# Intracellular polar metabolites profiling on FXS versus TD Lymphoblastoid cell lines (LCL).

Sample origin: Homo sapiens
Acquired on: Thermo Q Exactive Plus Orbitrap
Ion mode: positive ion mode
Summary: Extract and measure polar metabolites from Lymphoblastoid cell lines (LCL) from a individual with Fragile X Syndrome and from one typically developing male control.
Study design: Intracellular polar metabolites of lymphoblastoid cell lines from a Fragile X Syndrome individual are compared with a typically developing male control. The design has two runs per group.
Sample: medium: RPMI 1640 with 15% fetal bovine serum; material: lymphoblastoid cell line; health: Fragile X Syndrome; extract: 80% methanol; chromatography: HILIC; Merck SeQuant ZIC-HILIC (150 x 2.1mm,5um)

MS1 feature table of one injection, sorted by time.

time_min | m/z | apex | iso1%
4.29 | 481.180 | 1.4e5 | -
4.29 | 488.282 | 1.1e5 | -
4.29 | 683.305 | 1.1e5 | 82
4.29 | 180.138 | 1.0e5 | -
4.29 | 467.201 | 8.6e4 | -
4.29 | 152.107 | 8.3e4 | -
4.29 | 237.185 | 7.2e4 | -
4.29 | 126.066 | 6.4e4 | -
4.29 | 164.143 | 6.2e4 | -
4.29 | 228.196 | 6.1e4 | -
4.29 | 314.269 | 5.9e4 | -
4.29 | 112.040 | 5.4e4 | -
4.29 | 746.605 | 5.3e4 | -
4.29 | 100.935 | 5.2e4 | -
4.29 | 658.509 | 4.9e4 | -
4.29 | 110.805 | 3.2e4 | -
4.32 | 156.991 | 2.3e5 | -
4.32 | 222.134 | 2.1e5 | -
4.32 | 222.092 | 1.9e5 | -
4.32 | 710.393 | 1.7e5 | -
4.32 | 392.221 | 1.4e5 | -
4.32 | 158.986 | 1.3e5 | -
4.32 | 128.082 | 6.3e4 | -
4.32 | 786.599 | 5.8e4 | -
4.32 | 134.096 | 5.2e4 | -
4.32 | 139.112 | 4.1e4 | -
4.32 | 171.138 | 4.0e4 | -
4.34 | 222.143 | 1.9e5 | -
4.34 | 222.161 | 1.2e5 | -
4.34 | 311.199 | 9.4e4 | -
4.34 | 678.293 | 7.5e4 | -
4.36 | 688.311 | 2.4e5 | 39
4.36 | 83.086 | 1.4e5 | -
4.36 | 222.072 | 8.9e4 | -
4.36 | 213.138 | 6.5e4 | -
4.36 | 124.112 | 5.2e4 | -
4.36 | 284.294 | 4.2e4 | -
4.36 | 146.983 | 3.9e4 | -
4.39 | 321.220 | 1.8e5 | -
4.39 | 149.092 | 7.5e4 | -
4.39 | 76.257 | 7.3e4 | -
4.39 | 142.159 | 7.0e4 | -
4.39 | 222.224 | 6.8e4 | -
4.39 | 148.112 | 6.2e4 | -
4.39 | 156.158 | 4.2e4 | -
4.41 | 466.209 | 2.0e5 | -
4.41 | 176.038 | 1.6e5 | -
4.41 | 441.226 | 1.1e5 | -
4.41 | 708.296 | 9.7e4 | -
4.41 | 213.094 | 6.8e4 | -
4.41 | 326.182 | 6.6e4 | -
4.41 | 253.157 | 6.5e4 | -
4.41 | 109.101 | 3.9e4 | -
4.41 | 135.117 | 3.3e4 | -
4.44 | 676.293 | 2.9e5 | 35
4.44 | 266.079 | 1.9e5 | -
4.44 | 221.115 | 1.3e5 | -
4.44 | 354.119 | 1.0e5 | -
4.44 | 487.188 | 8.8e4 | -
4.44 | 141.102 | 7.9e4 | -
4.44 | 86.100 | 7.8e4 | -
4.44 | 156.102 | 7.2e4 | -
4.44 | 112.095 | 7.2e4 | -
4.44 | 256.175 | 6.8e4 | -
4.44 | 357.170 | 5.6e4 | -
4.44 | 122.060 | 5.4e4 | -
4.44 | 159.157 | 3.9e4 | -
4.44 | 282.053 | 3.7e4 | -
4.44 | 284.961 | 3.7e4 | -
4.46 | 90.055 | 1.5e5 | -
4.46 | 463.208 | 1.0e5 | -
4.46 | 246.114 | 8.0e4 | -
4.46 | 170.096 | 7.0e4 | -
4.46 | 164.092 | 6.4e4 | -
4.46 | 212.164 | 5.1e4 | -
4.46 | 383.217 | 4.9e4 | -
4.46 | 106.053 | 3.6e4 | -
4.48 | 184.097 | 2.5e5 | -
4.48 | 455.185 | 1.8e5 | -
4.48 | 72.045 | 3.1e4 | -
4.51 | 245.095 | 2.6e5 | -
4.51 | 220.100 | 1.2e5 | -
4.51 | 419.195 | 1.1e5 | -
4.51 | 220.132 | 1.1e5 | -
4.51 | 300.201 | 6.7e4 | -
4.51 | 375.098 | 4.7e4 | -
4.51 | 204.138 | 4.5e4 | -
4.51 | 258.074 | 4.3e4 | -
4.51 | 154.086 | 4.0e4 | -
4.51 | 95.086 | 4.0e4 | -
4.53 | 114.062 | 1.1e5 | -
4.53 | 178.053 | 8.8e4 | -
4.53 | 182.056 | 8.5e4 | -
4.53 | 306.072 | 7.1e4 | -
4.53 | 232.169 | 5.8e4 | -
4.53 | 210.133 | 5.3e4 | -
4.53 | 149.071 | 4.2e4 | -
4.53 | 188.107 | 3.6e4 | -
4.56 | 264.081 | 7.5e4 | -
4.56 | 172.169 | 4.5e4 | -
